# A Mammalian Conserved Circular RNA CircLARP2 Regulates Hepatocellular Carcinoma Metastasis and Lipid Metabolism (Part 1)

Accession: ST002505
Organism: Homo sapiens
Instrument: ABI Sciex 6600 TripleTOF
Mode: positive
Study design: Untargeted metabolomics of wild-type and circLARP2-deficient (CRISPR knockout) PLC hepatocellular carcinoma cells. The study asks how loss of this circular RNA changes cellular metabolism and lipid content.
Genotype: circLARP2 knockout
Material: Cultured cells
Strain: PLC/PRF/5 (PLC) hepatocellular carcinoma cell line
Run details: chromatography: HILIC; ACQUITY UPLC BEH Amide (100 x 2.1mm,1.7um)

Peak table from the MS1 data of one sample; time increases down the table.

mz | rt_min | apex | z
262.2524 | 14.29 | 2.0e7 | 1
839.6953 | 14.29 | 2.0e7 | 1
854.6977 | 14.29 | 1.9e7 | 1
1318.2305 | 14.29 | 1.7e7 | 1
1010.7460 | 14.29 | 5.0e6 | 1
802.6671 | 14.29 | 4.0e6 | 1
600.6062 | 14.29 | 3.6e6 | -
654.6385 | 14.29 | 2.3e6 | 1
694.6906 | 14.29 | 2.3e6 | 1
907.6859 | 14.29 | 2.3e6 | 1
721.7170 | 14.29 | 2.0e6 | 1
591.5316 | 14.29 | 2.0e6 | 1
735.7316 | 14.29 | 2.0e6 | 1
696.6254 | 14.29 | 2.0e6 | -
1239.1529 | 14.29 | 1.9e6 | 1
828.6824 | 14.31 | 2.6e7 | -
906.2576 | 14.31 | 1.2e7 | 1
686.5832 | 14.31 | 1.2e7 | 1
692.6650 | 14.31 | 4.6e6 | -
1227.8413 | 14.31 | 3.8e6 | 1
749.7472 | 14.31 | 3.3e6 | 1
876.6801 | 14.31 | 2.7e6 | 1
858.6921 | 14.32 | 8.6e6 | -
1205.8585 | 14.32 | 2.2e6 | 1
851.6978 | 14.37 | 2.0e7 | 1
859.6960 | 14.37 | 5.0e6 | -
919.6865 | 14.37 | 2.2e6 | 1
685.5735 | 14.39 | 3.0e6 | -
659.5582 | 14.39 | 3.0e6 | -
490.4975 | 14.39 | 2.7e6 | 1
878.6958 | 14.39 | 1.8e6 | 1
684.6259 | 14.40 | 3.9e6 | -
856.7130 | 14.42 | 7.8e6 | -
1186.8151 | 14.42 | 3.9e6 | 1
1164.8334 | 14.42 | 3.7e6 | 1
672.6253 | 14.45 | 2.7e7 | 1
826.6646 | 14.45 | 2.5e6 | 1
688.5995 | 14.45 | 2.5e6 | 1
804.6826 | 14.47 | 1.5e7 | 1
857.7166 | 14.47 | 4.4e6 | -
